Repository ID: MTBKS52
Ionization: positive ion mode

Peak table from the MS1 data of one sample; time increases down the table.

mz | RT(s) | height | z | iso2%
114.968 | 700 | 7.9e0 | - | -
113.018 | 700 | 2.8e1 | - | -
141.958 | 701 | 6.6e1 | - | -
114.020 | 701 | 1.2e1 | - | -
165.984 | 702 | 2.4e1 | - | -
129.035 | 702 | 9.1e0 | - | -
391.300 | 702 | 4.1e0 | - | -
153.957 | 703 | 1.0e1 | - | -
129.048 | 703 | 8.1e0 | - | -
130.971 | 703 | 4.1e1 | - | -
154.984 | 704 | 3.7e1 | - | -
182.976 | 705 | 7.7e1 | - | -
241.878 | 705 | 3.9e1 | - | -
158.003 | 705 | 2.1e1 | - | -
140.957 | 706 | 2.0e1 | - | -
262.901 | 706 | 6.1e0 | - | -
111.904 | 706 | 4.1e0 | - | -
102.499 | 706 | 4.1e0 | - | -
1104.105 | 707 | 4.0e0 | - | -
143.965 | 707 | 4.7e1 | - | -
479.763 | 707 | 4.1e0 | - | -
147.977 | 708 | 8.1e0 | - | -
111.599 | 708 | 3.4e0 | - | -
180.984 | 709 | 7.1e0 | - | -
130.964 | 709 | 5.1e1 | - | -
101.057 | 709 | 1.3e1 | - | -
124.971 | 709 | 6.1e0 | - | -
144.985 | 710 | 2.0e1 | - | -
265.877 | 710 | 3.2e0 | - | -
100.511 | 710 | 4.6e1 | - | -
272.887 | 710 | 1.3e1 | - | -
188.986 | 711 | 9.1e0 | - | -
284.911 | 712 | 2.0e1 | - | -
172.962 | 712 | 1.5e1 | - | -
146.981 | 712 | 9.1e0 | - | -
249.917 | 712 | 4.1e0 | - | -
153.954 | 712 | 1.4e1 | - | -
236.930 | 714 | 1.0e1 | - | -
270.884 | 715 | 9.1e0 | - | -
102.510 | 716 | 8.4e0 | - | -
204.980 | 716 | 7.1e0 | - | -
335.272 | 716 | 3.8e1 | - | -
128.953 | 716 | 2.7e1 | - | -
533.375 | 717 | 2.2e1 | - | -
125.965 | 717 | 1.6e1 | - | -
236.954 | 717 | 1.2e1 | - | -
108.956 | 717 | 7.1e0 | - | -
159.963 | 718 | 1.5e1 | - | -
146.986 | 718 | 1.0e1 | - | -
139.990 | 718 | 4.9e1 | - | -
327.249 | 718 | 1.4e1 | - | -
484.385 | 718 | 1.2e1 | - | -
109.028 | 718 | 6.1e0 | - | -
143.966 | 719 | 5.2e1 | - | -
100.512 | 719 | 4.7e1 | - | -
165.988 | 719 | 3.8e1 | - | -
141.003 | 719 | 2.9e1 | - | -
113.017 | 721 | 3.1e1 | - | -
112.517 | 721 | 3.7e1 | - | -
402.289 | 721 | 2.7e1 | - | -
137.964 | 721 | 1.4e1 | - | -
108.964 | 721 | 9.1e0 | - | -
102.014 | 721 | 8.1e0 | - | -
109.520 | 721 | 5.1e0 | - | -
171.991 | 722 | 1.2e1 | - | -
258.905 | 723 | 1.8e1 | - | -
223.986 | 723 | 6.9e1 | - | -
112.961 | 723 | 5.1e0 | - | -
142.990 | 724 | 1.8e1 | - | -
108.968 | 725 | 9.4e0 | - | -
129.037 | 725 | 9.1e0 | - | -
146.987 | 725 | 7.1e0 | - | -
130.966 | 726 | 3.9e1 | - | -
139.017 | 726 | 1.2e1 | - | -
577.382 | 726 | 1.3e1 | - | -
185.976 | 726 | 8.1e0 | - | -
165.986 | 727 | 4.1e1 | - | -
156.980 | 727 | 2.5e1 | - | -
147.973 | 727 | 1.6e1 | - | -
112.520 | 728 | 4.4e1 | - | -
113.017 | 728 | 4.0e1 | - | -
141.960 | 728 | 8.1e1 | - | -
371.277 | 728 | 4.8e1 | - | -
124.962 | 728 | 1.3e1 | - | -
102.511 | 728 | 6.5e0 | - | -
111.522 | 729 | 6.5e1 | - | -
143.959 | 729 | 5.2e1 | - | -
140.990 | 729 | 3.2e1 | - | -
128.956 | 730 | 2.9e1 | - | -
126.971 | 730 | 2.0e1 | - | -
108.960 | 730 | 8.1e0 | - | -
490.308 | 730 | 1.1e1 | - | -
146.965 | 730 | 7.8e0 | - | -
445.309 | 731 | 6.4e1 | - | -
415.330 | 731 | 3.1e1 | - | -
159.968 | 731 | 2.0e1 | - | -
112.519 | 731 | 3.2e1 | - | -
366.327 | 731 | 2.3e1 | - | -
187.969 | 731 | 1.7e1 | - | -
254.914 | 731 | 1.4e1 | - | -
